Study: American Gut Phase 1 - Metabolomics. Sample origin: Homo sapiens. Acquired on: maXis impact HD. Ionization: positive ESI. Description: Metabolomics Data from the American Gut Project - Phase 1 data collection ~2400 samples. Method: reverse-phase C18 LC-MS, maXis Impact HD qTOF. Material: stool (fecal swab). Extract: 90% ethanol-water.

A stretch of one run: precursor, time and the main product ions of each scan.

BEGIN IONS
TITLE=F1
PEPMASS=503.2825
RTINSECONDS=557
165.9200 12
205.1921 9
218.1150 8
244.2269 8
247.2051 6
278.0555 10
291.2660 6
304.2315 7
411.1033 7
457.2703 12
460.3492 7
501.3204 11
501.3789 11
503.2843 100
END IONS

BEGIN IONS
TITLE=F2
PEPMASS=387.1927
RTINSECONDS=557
151.1402 5
183.0663 6
190.0743 8
205.1915 9
209.0056 7
294.3163 8
314.1214 6
339.3537 14
341.1948 35
367.3503 7
385.2566 38
385.2983 12
385.3689 6
387.1976 100
END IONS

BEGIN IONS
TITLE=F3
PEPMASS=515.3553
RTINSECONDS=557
84.0420 9
98.9829 15
176.9588 15
192.0540 13
267.1686 7
275.2097 9
283.0312 7
284.2964 8
300.2953 11
435.3580 13
472.9821 8
498.3403 15
513.5032 8
515.3528 100
END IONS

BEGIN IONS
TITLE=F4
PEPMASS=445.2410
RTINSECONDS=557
117.0858 9
123.1127 7
139.0766 7
146.1070 9
149.0234 7
181.9449 8
203.1047 8
219.1631 8
232.8203 8
239.1543 7
356.0076 8
401.2380 8
443.3325 100
445.2427 97
END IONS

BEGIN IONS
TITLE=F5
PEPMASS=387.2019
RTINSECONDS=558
95.0834 7
177.9584 8
207.1717 6
233.1920 8
257.0397 10
283.1480 10
287.2763 7
305.2644 6
319.9046 9
341.1914 6
385.1099 7
385.2622 52
385.3448 8
387.2006 100
END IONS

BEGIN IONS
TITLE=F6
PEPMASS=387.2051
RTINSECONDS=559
139.0697 4
144.0677 4
201.1525 6
225.0379 4
227.0198 5
261.1855 4
277.8946 7
339.3519 4
341.1828 7
345.0337 4
385.2594 20
385.3283 3
387.2016 100
END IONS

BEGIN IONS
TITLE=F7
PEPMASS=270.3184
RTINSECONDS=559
127.0755 6
131.0452 6
226.1737 5
270.3147 100
END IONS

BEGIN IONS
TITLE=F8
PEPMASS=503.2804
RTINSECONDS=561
121.0736 10
122.9972 6
139.0780 6
157.0999 7
159.0782 6
166.0885 8
255.2104 7
313.2514 7
319.0956 6
457.2883 9
473.3891 6
501.3401 19
501.3673 17
503.2820 100
END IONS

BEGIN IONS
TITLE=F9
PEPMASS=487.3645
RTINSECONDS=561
100.0386 59
115.0692 57
124.0851 57
136.0034 53
137.1064 40
145.0758 33
147.0848 48
170.9370 55
246.1616 41
256.2633 36
317.0954 48
485.3472 100
485.3870 47
485.4184 67
END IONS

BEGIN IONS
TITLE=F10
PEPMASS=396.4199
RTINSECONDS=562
133.0828 9
149.0192 4
151.0911 7
172.1678 8
200.2023 12
226.0665 5
228.2325 5
257.1075 5
270.2842 4
272.1365 8
275.2719 4
379.3181 4
379.9502 4
396.4228 100
END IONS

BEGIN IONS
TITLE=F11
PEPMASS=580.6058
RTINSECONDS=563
89.0585 19
101.0929 12
121.1016 11
236.2418 10
268.2986 66
269.3021 22
312.3183 26
371.2322 12
562.5781 18
577.3990 11
577.4347 14
578.3801 15
578.5009 18
580.6039 100
END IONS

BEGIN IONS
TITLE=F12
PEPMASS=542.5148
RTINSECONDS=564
240.2703 7
252.2690 25
253.2720 6
256.2625 3
270.2796 22
271.2813 6
272.2556 7
273.2574 3
506.4947 14
524.5029 81
525.5095 35
526.5146 11
540.5372 3
542.5155 100
END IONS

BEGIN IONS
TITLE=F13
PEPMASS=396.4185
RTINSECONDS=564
116.1008 5
133.1022 4
172.1713 5
204.9265 5
212.0996 4
212.2305 5
234.9612 6
256.2688 5
299.1596 4
311.1824 4
330.2575 5
349.3090 4
377.3176 7
396.4218 100
END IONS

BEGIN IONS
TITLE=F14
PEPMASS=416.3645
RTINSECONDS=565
117.0680 6
119.0847 11
120.0854 4
123.0788 6
149.0973 4
150.0676 26
151.0744 78
165.0925 7
166.0688 4
177.0884 8
191.1072 27
205.1190 8
268.7940 5
416.3671 100
END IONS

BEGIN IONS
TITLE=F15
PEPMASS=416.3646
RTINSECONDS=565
83.0835 3
119.0852 2
135.0825 2
150.0649 8
151.0748 55
152.0779 12
153.0960 2
159.0843 2
177.0888 6
191.1054 14
192.1099 4
205.1204 6
219.1338 3
416.3646 100
END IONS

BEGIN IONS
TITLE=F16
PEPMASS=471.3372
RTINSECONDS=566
98.9833 3
119.0847 4
121.0994 3
165.0883 3
174.1293 4
206.2031 4
221.1536 4
344.2576 5
426.1386 4
468.8237 4
469.1822 5
469.2686 5
469.3145 6
471.3321 100
END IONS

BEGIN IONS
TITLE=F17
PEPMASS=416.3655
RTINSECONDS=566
119.0824 3
122.0757 2
123.0749 2
124.0816 2
150.0667 10
151.0752 45
152.0793 8
163.0693 2
164.0904 2
177.0896 4
191.1077 10
192.1131 3
205.1239 7
416.3655 100
END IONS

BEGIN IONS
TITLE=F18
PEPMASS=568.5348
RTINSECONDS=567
175.1337 9
252.2690 23
264.2675 32
265.2698 12
281.2964 16
282.2782 100
283.2867 20
309.3249 8
310.3107 56
311.3169 15
327.3350 27
550.5173 31
565.5665 68
566.5729 55
END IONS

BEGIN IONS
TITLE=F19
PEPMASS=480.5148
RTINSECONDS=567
87.0412 8
95.0455 4
98.9817 26
100.9888 8
109.1019 6
111.1161 4
116.9927 5
155.0071 6
228.2300 8
284.8135 4
433.3357 6
459.0121 7
461.4600 8
480.5155 100
END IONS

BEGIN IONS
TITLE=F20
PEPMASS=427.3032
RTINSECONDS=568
97.0981 4
137.0928 3
159.1046 3
165.0900 8
177.0838 5
311.2359 5
367.3398 4
379.8413 6
380.3111 4
401.3332 5
401.9996 4
424.4638 4
425.3853 5
427.3023 100
END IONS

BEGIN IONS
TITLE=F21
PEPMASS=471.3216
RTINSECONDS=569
125.1353 44
134.1022 46
233.1738 46
243.0303 52
251.0482 100
268.2232 54
284.1730 56
325.2714 50
334.3045 44
435.3598 48
468.3279 42
468.5461 48
469.3956 70
469.4997 44
END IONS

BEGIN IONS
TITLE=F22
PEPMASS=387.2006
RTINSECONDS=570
139.0731 6
140.0648 8
140.1103 5
165.1078 5
220.2145 7
254.2809 6
301.1126 5
341.1966 7
352.9145 7
371.2262 6
385.1888 6
385.2597 32
385.2936 23
387.1990 100
END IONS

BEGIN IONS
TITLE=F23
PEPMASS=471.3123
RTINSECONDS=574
84.0443 68
87.0393 71
133.0796 61
135.1150 95
138.0574 54
185.1511 66
204.0347 78
241.1982 85
361.2541 63
415.4292 66
437.8084 100
451.3145 63
468.3043 54
468.4087 51
END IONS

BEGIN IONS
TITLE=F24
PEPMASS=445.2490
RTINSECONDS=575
149.1286 11
165.0885 10
277.1511 7
295.9567 12
341.1883 7
369.2201 10
371.2384 8
398.1443 8
399.2227 9
400.2220 7
401.2342 10
424.3999 7
431.2052 8
443.3295 100
END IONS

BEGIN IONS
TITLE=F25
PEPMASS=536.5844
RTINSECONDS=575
166.1240 13
199.9117 12
202.0635 10
281.2259 12
282.2782 96
283.2805 12
284.2932 16
285.2999 22
299.3057 18
490.8109 12
520.4839 12
533.3135 13
533.3547 14
536.5765 100
END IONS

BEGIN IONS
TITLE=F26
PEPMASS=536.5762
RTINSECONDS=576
87.0452 11
135.1140 8
281.2894 17
282.2791 42
283.2837 7
284.2995 15
299.3011 14
355.0634 9
420.2021 7
499.2710 6
520.5140 12
533.3892 12
534.5833 8
536.5793 100
END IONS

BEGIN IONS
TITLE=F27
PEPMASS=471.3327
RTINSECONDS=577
90.9754 3
231.2116 4
244.2958 3
251.0475 4
304.9602 4
363.1685 4
424.3351 9
429.0049 4
468.4755 5
468.5432 3
469.1572 5
469.2136 5
469.2779 4
471.3282 100
END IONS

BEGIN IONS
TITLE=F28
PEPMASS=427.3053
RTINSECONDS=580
89.0588 6
117.0816 6
151.0779 6
162.1367 5
163.1103 5
165.0920 12
166.0885 4
167.0722 7
233.1640 7
241.0497 4
311.2965 7
381.2688 5
425.3009 6
427.3003 100
END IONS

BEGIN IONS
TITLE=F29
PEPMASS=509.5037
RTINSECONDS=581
89.0609 3
226.2148 7
253.2651 9
254.2465 45
255.2534 13
271.2735 16
272.2815 3
281.2949 8
282.2803 63
283.2831 18
299.3069 21
300.3130 6
310.3112 10
509.5052 100
END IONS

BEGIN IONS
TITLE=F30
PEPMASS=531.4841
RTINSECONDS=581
98.9840 7
99.0795 12
124.0829 7
133.0647 7
154.1192 8
162.0685 8
202.1639 7
217.7958 12
355.2216 9
419.2329 8
426.7951 9
491.0337 7
529.4137 9
531.4897 100
END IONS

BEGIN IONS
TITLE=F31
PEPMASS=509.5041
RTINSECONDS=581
226.2152 8
227.2152 3
253.2617 13
254.2488 48
255.2501 7
271.2768 7
281.2980 9
282.2787 44
283.2841 12
299.3049 8
300.3044 9
310.3112 8
465.3742 4
509.5060 100
END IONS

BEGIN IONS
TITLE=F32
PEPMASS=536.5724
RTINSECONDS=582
87.0363 6
98.0674 6
226.0411 6
250.2525 5
282.2792 51
283.2852 14
284.2455 6
284.3005 6
299.3159 22
367.1175 8
489.7964 14
509.3803 5
534.4843 7
536.5790 100
END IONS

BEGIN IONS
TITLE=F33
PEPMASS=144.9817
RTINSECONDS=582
121.9646 100
131.9632 18
144.9812 28
END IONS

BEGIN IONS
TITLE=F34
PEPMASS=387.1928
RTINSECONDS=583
107.9681 13
140.9554 11
217.0448 14
219.0549 13
283.1537 14
339.3382 11
341.1918 86
342.2071 16
342.8623 20
351.1622 12
368.3497 17
385.2587 100
END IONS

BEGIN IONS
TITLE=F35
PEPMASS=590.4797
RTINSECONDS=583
95.0799 8
266.2895 9
295.1571 10
310.3157 14
311.3221 7
348.2583 20
412.4295 10
513.3440 7
573.5463 9
587.5571 60
588.3897 10
588.5392 12
588.8885 22
590.4781 100
END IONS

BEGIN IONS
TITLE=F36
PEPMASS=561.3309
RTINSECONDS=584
124.0849 5
139.0693 4
175.1347 5
277.2527 4
281.2928 7
282.2784 7
283.2723 5
309.3297 5
310.2904 5
310.3232 7
327.3418 4
516.3193 5
559.3795 100
559.5209 12
END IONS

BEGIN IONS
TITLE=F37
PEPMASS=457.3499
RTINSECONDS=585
103.0762 69
210.0880 53
252.1966 66
252.9774 62
289.1535 72
290.8283 100
291.2200 78
308.8257 66
353.2302 66
375.0381 50
411.2590 53
416.9460 94
454.9852 84
END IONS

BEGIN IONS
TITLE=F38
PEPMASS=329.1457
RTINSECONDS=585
81.0671 92
90.9793 100
121.0973 77
189.0713 62
198.1812 96
212.8859 85
271.1201 73
283.1458 81
288.9686 62
310.3092 65
END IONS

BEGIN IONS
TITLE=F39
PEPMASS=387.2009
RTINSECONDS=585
109.0624 9
135.1119 4
299.0923 4
328.9959 5
339.3460 7
341.1467 3
341.1963 6
354.6711 6
384.2886 4
385.1949 5
385.2594 26
387.1985 100
END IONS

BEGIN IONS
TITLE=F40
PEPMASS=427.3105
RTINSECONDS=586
81.0686 14
137.0941 9
145.0664 6
171.1383 5
173.0923 5
175.1384 5
217.1040 6
236.0355 5
380.2949 8
385.2212 5
404.9530 9
425.3281 5
425.4800 6
427.3055 100
END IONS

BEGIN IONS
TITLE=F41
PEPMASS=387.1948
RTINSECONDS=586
107.0552 4
127.0741 5
214.1351 4
222.1277 5
283.1481 8
339.3488 9
341.1871 22
342.1970 9
343.2284 4
355.1826 4
385.2551 38
385.3638 4
387.1983 100
END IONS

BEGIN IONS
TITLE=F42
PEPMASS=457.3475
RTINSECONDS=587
98.8943 62
171.0155 100
251.0140 68
270.2430 82
316.1871 65
333.1264 65
340.2354 74
355.2234 74
371.2234 82
411.1433 82
411.2703 97
415.9846 71
436.4014 65
455.3321 76
END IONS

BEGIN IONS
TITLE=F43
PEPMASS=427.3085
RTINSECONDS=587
77.0038 6
81.0663 6
85.0643 7
89.0584 5
90.9728 10
95.0858 6
189.0929 6
189.1556 4
258.8937 4
259.1254 5
268.2340 4
424.9366 5
425.3672 6
427.3049 100
END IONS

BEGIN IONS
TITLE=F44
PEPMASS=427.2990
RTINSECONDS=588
165.1210 5
185.8840 5
240.2159 5
243.9144 4
247.0154 4
260.9761 4
289.1780 4
303.2677 8
382.2601 5
387.2381 6
410.9765 9
424.4849 9
425.2108 5
427.3024 100
END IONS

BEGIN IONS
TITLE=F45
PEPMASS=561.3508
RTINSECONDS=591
81.0301 6
87.0415 9
124.0734 5
124.0863 8
180.1110 7
190.9031 5
207.1368 6
266.2381 5
281.2896 8
282.2766 18
310.3041 20
543.5565 5
559.3806 100
559.5153 19
END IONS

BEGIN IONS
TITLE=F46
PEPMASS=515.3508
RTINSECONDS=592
85.0377 8
98.9859 8
167.0553 8
176.9589 8
283.2839 11
328.1941 6
426.7896 9
469.3045 10
471.2737 6
512.5032 7
513.3422 7
513.4333 9
513.5056 10
515.3557 100
END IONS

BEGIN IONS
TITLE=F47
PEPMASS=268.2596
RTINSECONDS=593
83.0842 45
85.1006 100
109.1029 43
171.0813 67
175.0935 51
226.2518 82
END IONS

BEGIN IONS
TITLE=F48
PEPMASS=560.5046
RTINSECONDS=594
81.0655 6
124.0846 11
151.1432 5
264.2649 9
267.1240 6
271.0831 7
281.2974 6
437.1808 6
457.2711 10
515.3210 17
516.3176 9
546.5244 9
557.3837 6
560.5057 100
END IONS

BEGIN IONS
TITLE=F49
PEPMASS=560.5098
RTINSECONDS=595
124.0849 56
282.2789 70
291.1948 22
333.2489 29
399.2365 22
412.3313 25
479.3138 22
515.2839 46
516.3181 28
536.3740 30
539.2588 22
557.3861 27
559.0004 23
560.5109 100
END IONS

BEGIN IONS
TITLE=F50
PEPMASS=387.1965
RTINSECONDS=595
191.1127 3
198.1247 4
199.1842 6
216.7787 4
216.9675 4
218.2220 3
319.1369 4
341.1954 7
342.1920 4
368.3375 4
372.2296 4
385.2600 38
385.3557 4
387.1983 100
END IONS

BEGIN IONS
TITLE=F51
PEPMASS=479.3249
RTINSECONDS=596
87.0411 6
98.9851 62
116.9932 8
142.9008 7
228.2277 5
267.1733 11
268.1898 8
290.8354 6
416.9433 8
424.4074 5
431.3446 5
431.8097 9
477.2854 8
479.3260 100
END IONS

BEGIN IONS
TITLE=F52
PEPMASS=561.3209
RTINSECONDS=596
124.0852 14
183.0790 8
252.2661 9
264.2683 21
281.2947 10
282.2806 18
310.3126 17
356.7333 8
393.2227 6
515.3286 8
546.5122 15
559.3827 100
559.5191 32
561.3252 94
END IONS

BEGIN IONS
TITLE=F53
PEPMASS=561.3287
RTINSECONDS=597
124.0835 14
167.0681 4
264.2666 14
282.2804 13
299.3013 4
310.3128 6
420.3507 4
457.2689 9
515.3318 7
516.3355 7
546.5178 7
559.3827 78
559.5170 23
561.3248 100
END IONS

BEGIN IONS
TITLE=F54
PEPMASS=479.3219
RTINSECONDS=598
87.0429 4
89.0571 6
98.9821 40
124.9352 6
142.9405 6
212.2206 5
267.1689 8
268.1742 5
311.1299 10
351.1175 5
399.3721 5
435.3768 8
436.3582 5
479.3240 100
END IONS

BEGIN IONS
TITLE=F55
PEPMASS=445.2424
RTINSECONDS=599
89.9660 11
95.0848 8
107.9662 12
182.8637 7
206.1248 7
227.0677 5
306.0963 6
333.1735 7
387.2050 5
400.2401 20
443.2651 8
443.3296 58
445.2433 100
END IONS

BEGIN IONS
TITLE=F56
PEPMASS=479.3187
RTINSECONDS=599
98.9825 36
99.0453 5
124.9373 9
227.2345 4
267.1738 7
311.1387 12
317.3410 5
375.7747 5
435.3588 8
436.3643 5
437.3814 5
477.2458 5
477.3163 6
479.3234 100
END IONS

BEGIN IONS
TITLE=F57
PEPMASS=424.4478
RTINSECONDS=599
87.0436 17
90.9767 7
151.0972 8
200.1995 8
213.1911 6
214.2521 5
254.9903 7
257.1105 6
270.2793 6
305.1408 9
379.0157 5
379.3035 9
382.9257 9
424.4524 100
END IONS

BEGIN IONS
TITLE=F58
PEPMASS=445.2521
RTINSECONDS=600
95.0116 17
164.9168 14
252.0036 24
318.9947 13
321.1213 13
341.1904 19
399.2328 49
400.2324 33
401.3880 18
417.2632 23
417.2917 16
437.7405 16
443.2999 100
443.3304 73
END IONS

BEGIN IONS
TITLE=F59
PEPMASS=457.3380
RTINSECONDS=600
82.0712 11
179.1038 7
187.0365 11
289.1549 7
321.1343 8
353.2195 8
394.3215 7
411.2690 11
418.9846 6
457.3434 100
END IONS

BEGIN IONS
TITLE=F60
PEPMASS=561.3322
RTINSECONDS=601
264.2708 10
282.2812 11
309.2672 5
310.3097 5
457.2754 7
479.3236 6
515.3207 11
516.2624 4
528.5071 4
546.5177 6
559.3796 66
559.4574 8
559.5188 24
561.3248 100
END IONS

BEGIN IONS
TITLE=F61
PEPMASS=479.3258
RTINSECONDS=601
86.9934 3
87.0409 4
98.9835 49
200.2006 4
226.2166 3
247.1065 4
251.0074 3
265.1619 3
267.1746 4
311.1364 8
435.3593 6
436.3569 3
476.5156 4
479.3223 100
END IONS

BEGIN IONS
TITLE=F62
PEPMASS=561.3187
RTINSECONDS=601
124.0857 8
210.1222 4
259.1272 4
281.2976 4
282.2785 6
310.3063 8
393.2011 4
515.3348 14
516.3148 7
546.5396 5
558.4685 6
559.3778 86
559.5066 15
561.3237 100
END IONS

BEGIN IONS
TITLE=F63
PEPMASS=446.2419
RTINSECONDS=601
95.0837 54
119.0474 39
209.1522 56
301.2307 42
341.1852 37
375.1486 47
389.9761 78
399.2364 73
400.2433 86
443.2951 70
443.3352 61
444.2293 81
444.3387 98
446.2408 100
END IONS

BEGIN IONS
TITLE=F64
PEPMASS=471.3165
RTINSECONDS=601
141.0586 41
162.9020 48
286.0119 48
301.9899 54
363.1714 57
378.7229 52
384.1355 39
396.3222 100
424.3378 50
428.3274 57
464.4904 43
468.5456 57
469.3324 63
469.4113 59
END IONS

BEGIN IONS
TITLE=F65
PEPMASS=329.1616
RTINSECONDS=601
90.9737 9
138.0740 7
162.9037 5
223.8818 9
283.1580 6
284.1307 8
327.1465 6
327.2543 9
329.1582 100
END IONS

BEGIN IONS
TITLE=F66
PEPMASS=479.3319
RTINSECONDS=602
98.9830 37
173.1517 5
256.2655 4
267.1741 8
272.2146 4
283.1718 5
311.1323 4
435.3651 12
437.3677 6
437.9811 5
460.9996 6
465.3565 4
477.2904 8
479.3262 100
END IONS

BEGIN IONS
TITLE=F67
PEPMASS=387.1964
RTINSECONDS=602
103.0473 3
153.1232 4
163.0942 5
213.0789 4
306.3672 14
341.1783 8
385.2605 19
385.2984 8
387.1998 100
END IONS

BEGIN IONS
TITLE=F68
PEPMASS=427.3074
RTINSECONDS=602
189.0918 7
209.9147 7
255.2391 4
285.2548 5
290.9689 5
295.1809 4
354.3377 5
424.4492 7
424.5095 8
425.1616 3
425.2262 4
425.3160 9
425.4513 10
427.3032 100
END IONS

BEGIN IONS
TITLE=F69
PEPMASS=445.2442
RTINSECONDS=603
187.0380 5
193.1935 3
226.9490 4
295.1833 4
341.2062 6
343.1450 3
387.1864 4
399.2291 7
400.2361 5
418.1295 5
441.8438 3
443.3024 19
443.3273 20
445.2422 100
END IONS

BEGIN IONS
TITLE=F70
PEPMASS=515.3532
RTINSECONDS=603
84.0416 6
87.0435 7
98.9832 11
203.0876 7
256.2707 5
283.2611 5
374.9161 6
391.7473 6
476.9420 5
477.8194 5
512.1720 5
512.3973 6
512.4976 5
515.3546 100
END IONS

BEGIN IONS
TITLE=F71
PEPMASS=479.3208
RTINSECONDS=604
98.9825 47
100.9874 4
102.0911 4
124.9370 7
131.0839 4
134.0918 3
179.0662 5
256.2588 4
413.2312 4
435.3587 8
437.3624 5
459.1863 3
465.3917 3
479.3260 100
END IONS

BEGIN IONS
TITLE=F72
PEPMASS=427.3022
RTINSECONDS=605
90.9762 5
117.0898 4
175.1084 3
193.0841 3
214.2188 3
371.1532 4
379.3130 3
381.2664 3
383.1342 3
391.0865 3
409.3187 4
423.9833 3
425.2864 3
427.3043 100
END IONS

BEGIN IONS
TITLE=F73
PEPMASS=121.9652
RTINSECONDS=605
100.5087 7
121.9638 100
END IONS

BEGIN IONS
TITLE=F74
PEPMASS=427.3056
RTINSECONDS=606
91.9779 7
141.0535 9
177.0885 7
258.0431 7
262.1598 5
401.0888 9
425.1466 7
425.2937 6
425.3631 8
425.4495 10
427.3056 100
END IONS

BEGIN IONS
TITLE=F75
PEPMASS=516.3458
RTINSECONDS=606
80.9484 82
84.0531 52
98.9851 65
216.9177 46
267.1675 57
304.2614 42
411.2977 43
417.0378 49
434.9998 51
469.3206 58
470.2644 45
479.3416 88
513.4355 43
514.3905 100
END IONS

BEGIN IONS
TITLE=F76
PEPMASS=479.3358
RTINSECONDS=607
87.0460 54
98.9820 100
124.9356 54
201.1629 55
235.2195 50
241.0770 73
255.2839 39
267.1696 46
311.1451 75
312.2881 39
358.2324 64
405.8370 50
460.4965 43
477.2746 45
END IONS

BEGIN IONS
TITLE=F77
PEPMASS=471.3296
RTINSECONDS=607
203.1298 8
231.2489 4
265.1123 4
290.1564 3
311.2086 5
355.2946 3
427.2770 3
429.2854 4
468.3844 6
469.2569 4
469.3454 4
469.3859 3
469.4241 7
471.3261 100
END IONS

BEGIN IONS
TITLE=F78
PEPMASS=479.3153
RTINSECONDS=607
80.9702 6
98.9248 7
98.9838 71
175.1015 6
214.1144 8
311.1408 6
311.2957 5
331.0803 9
419.2430 6
431.3555 6
435.3630 10
436.3745 7
458.8529 7
479.3204 100
END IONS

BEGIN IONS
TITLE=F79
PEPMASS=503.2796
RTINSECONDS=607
116.9912 7
140.0437 3
207.0216 4
240.2689 4
256.1259 7
275.1284 4
281.0900 4
399.2570 5
436.9876 3
437.1914 3
457.2833 4
501.2749 3
501.3368 18
503.2855 100
END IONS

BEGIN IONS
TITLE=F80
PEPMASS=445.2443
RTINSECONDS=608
107.9657 8
140.0696 5
167.0558 4
177.0891 5
278.0944 5
311.3318 4
341.1884 10
399.2152 7
399.2434 14
440.1030 4
443.2854 13
443.3407 38
445.2429 100
END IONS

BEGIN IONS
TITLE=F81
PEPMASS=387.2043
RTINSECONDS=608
87.0423 3
195.0817 6
216.9313 3
283.1441 3
323.0446 4
339.3645 5
340.2585 4
341.1921 13
343.9694 3
384.0461 2
385.2551 14
385.2975 2
385.3405 3
387.1985 100
END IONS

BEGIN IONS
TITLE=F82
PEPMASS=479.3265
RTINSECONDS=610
98.9841 18
116.9938 6
124.9363 10
267.1765 8
282.2814 5
299.2274 5
341.2401 12
420.2483 9
432.3543 6
435.3647 9
436.3687 6
465.1407 5
476.3839 5
479.3222 100
END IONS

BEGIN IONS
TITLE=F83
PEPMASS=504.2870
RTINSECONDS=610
168.0649 13
279.1821 24
306.1614 13
399.2415 30
400.2242 13
437.2011 14
439.8167 21
457.2278 19
457.2728 72
481.1920 28
501.3758 21
501.8138 12
502.3722 35
504.2840 100
END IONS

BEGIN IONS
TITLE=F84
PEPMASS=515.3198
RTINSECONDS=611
89.0592 46
98.9768 37
138.0698 81
173.0193 37
283.2597 46
371.2585 41
425.2860 43
469.3225 44
470.3596 46
472.9611 43
497.2950 54
513.3165 43
513.3854 100
513.4327 48
END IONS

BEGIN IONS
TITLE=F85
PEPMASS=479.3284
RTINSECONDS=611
84.0397 25
98.9817 100
100.9887 31
145.0887 22
267.1759 47
297.7914 17
311.1302 30
312.2759 36
321.2391 20
363.1924 30
386.1154 29
436.3771 37
477.2653 24
477.2961 25
END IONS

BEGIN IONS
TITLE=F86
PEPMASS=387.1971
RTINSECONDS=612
89.0574 6
119.0840 3
322.2394 5
341.1909 37
363.9215 3
385.2587 16
385.2887 6
387.1994 100
END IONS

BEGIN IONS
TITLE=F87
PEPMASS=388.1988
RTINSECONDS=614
167.0394 43
264.1058 20
267.1604 20
295.1823 22
304.9784 28
321.1624 24
341.2006 21
342.1941 57
371.2190 19
385.2323 35
386.2581 100
388.2026 94
END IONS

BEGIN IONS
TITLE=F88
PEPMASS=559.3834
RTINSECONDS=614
81.0315 6
124.0860 8
206.1443 7
221.0431 7
266.9581 8
278.2019 6
309.2087 6
375.9305 6
444.9798 6
515.3130 10
516.3257 9
529.3792 7
556.3705 12
559.3793 100
END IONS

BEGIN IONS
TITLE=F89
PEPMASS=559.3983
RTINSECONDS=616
87.0417 100
95.0866 29
124.0839 26
175.1349 33
179.0069 28
203.1297 29
272.2058 37
311.1764 30
323.1338 23
406.4255 50
503.3345 34
515.3096 67
556.3735 24
556.4196 54
END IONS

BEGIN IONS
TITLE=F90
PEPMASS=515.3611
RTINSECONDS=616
87.0460 3
190.8943 4
299.0564 4
347.1637 6
435.3655 6
452.2499 3
455.1593 4
465.2161 3
483.3317 5
512.3792 4
513.2308 4
513.3337 6
513.4111 4
515.3536 100
END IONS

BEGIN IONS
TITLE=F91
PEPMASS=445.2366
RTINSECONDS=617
90.9729 5
100.0735 3
140.0412 5
357.1867 3
370.2191 6
381.2287 4
399.2401 6
400.2414 11
442.2918 3
442.3229 3
443.2914 21
443.3358 27
445.2426 100
END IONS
